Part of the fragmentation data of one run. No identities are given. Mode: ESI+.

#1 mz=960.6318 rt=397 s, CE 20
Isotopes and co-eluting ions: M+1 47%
524.371  100
525.374  33
496.342  21
522.357  18
523.360  15
497.344  11
526.380  5

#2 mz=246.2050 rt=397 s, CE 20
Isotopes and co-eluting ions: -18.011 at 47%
246.206  100

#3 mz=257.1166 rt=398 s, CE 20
125.072  100

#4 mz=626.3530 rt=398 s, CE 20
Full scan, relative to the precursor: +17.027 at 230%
414.301  100

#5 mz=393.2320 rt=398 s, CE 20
155.009  100

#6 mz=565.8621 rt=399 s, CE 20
104.107  100
184.073  69

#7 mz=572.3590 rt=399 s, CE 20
570.361  100
565.356  68
104.107  57
565.854  47
184.073  45

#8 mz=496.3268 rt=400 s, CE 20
184.073  100
104.107  63
185.076  5
478.330  5
105.111  3
86.097  3
258.110  2
313.274  2
479.333  1
125.000  1

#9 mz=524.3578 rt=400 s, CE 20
184.073  100
104.107  76
522.357  31
185.077  6
506.362  5
105.111  4
86.097  3
258.109  2
504.346  2
507.366  2
125.000  1
341.306  1

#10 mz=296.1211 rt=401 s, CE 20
87.044  100

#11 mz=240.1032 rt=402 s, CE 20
240.102  100

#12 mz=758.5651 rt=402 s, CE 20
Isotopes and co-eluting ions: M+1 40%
758.571  100
184.074  79

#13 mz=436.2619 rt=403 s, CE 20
337.273  100
155.011  93
339.290  50
263.237  35
419.252  34
417.243  27
95.085  26
173.019  25

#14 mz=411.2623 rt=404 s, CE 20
155.010  100
313.272  85
393.241  30

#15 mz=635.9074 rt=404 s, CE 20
627.899  100
621.395  84
628.395  74
620.887  69

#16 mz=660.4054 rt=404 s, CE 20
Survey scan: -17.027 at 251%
431.315  100

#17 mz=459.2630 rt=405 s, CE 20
422.272  100

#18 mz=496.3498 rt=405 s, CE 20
184.073  100
104.107  64
478.330  5
185.076  5
105.111  3
86.097  3
258.110  2
313.274  2
479.333  1
125.000  1

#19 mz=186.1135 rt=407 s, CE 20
128.070  100

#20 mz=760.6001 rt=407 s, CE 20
758.571  100
184.073  89
743.433  6

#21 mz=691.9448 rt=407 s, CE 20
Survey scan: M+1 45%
184.073  100
683.431  36
676.428  32
689.566  31
683.939  24

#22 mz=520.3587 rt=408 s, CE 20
184.073  100
104.107  89
504.346  4
86.097  3
506.360  3
185.076  3
105.111  3
258.111  2
518.323  2
502.331  1
125.000  1
341.307  1
505.349  1

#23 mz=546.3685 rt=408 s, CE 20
104.107  100
544.341  94
184.073  93
185.076  10

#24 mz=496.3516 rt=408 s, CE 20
184.073  100
104.107  64
185.077  5
478.331  5
105.111  3
86.097  3
258.110  2
313.274  2
479.335  1
125.000  1

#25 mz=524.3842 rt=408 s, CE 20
184.073  100
104.107  73
522.356  31
185.076  6
506.360  5
105.111  4
86.097  3
504.345  2
507.365  2
258.110  2
341.306  1

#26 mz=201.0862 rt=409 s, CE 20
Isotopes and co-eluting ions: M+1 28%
84.045  100

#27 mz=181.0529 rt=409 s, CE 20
69.034  100

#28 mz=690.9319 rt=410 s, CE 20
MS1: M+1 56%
184.073  100
676.429  36
683.434  32
683.932  29
676.927  27

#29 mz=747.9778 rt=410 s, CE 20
184.071  100

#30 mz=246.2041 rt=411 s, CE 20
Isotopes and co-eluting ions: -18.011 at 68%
246.207  100

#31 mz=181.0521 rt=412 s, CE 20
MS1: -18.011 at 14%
69.034  100

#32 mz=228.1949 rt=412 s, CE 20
95.086  100

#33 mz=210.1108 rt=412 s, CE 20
72.082  100

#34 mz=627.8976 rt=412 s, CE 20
414.303  100
621.395  59
620.890  55
450.322  49
415.306  47
432.309  44

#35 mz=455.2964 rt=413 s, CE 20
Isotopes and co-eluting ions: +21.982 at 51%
339.289  100
419.255  100
155.010  75
341.306  37
338.279  34
421.276  32
340.294  22
265.253  21
420.259  20
418.248  20
98.985  20
264.241  17
173.021  14
337.275  14
95.086  13
81.071  12
342.309  11
422.273  11
135.117  9
109.101  8
156.014  7

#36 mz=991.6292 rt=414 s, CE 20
496.340  100
497.344  25
989.656  24
599.441  9

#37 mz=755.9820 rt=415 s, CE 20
184.073  100
739.468  17
738.964  13
739.965  9

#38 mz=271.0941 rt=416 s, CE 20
139.050  100

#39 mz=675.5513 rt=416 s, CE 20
184.073  100
675.547  51

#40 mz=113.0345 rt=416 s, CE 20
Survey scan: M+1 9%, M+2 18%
113.035  100

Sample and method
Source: Homo sapiens
Acquired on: Bruker Impact II QqTOF
Material: serum
Clinical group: compensated NAFLD-related cirrhosis
Method: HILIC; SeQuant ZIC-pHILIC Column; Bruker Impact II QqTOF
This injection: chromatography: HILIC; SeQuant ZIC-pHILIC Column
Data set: Cirrhosis-related metabolomics study
Repository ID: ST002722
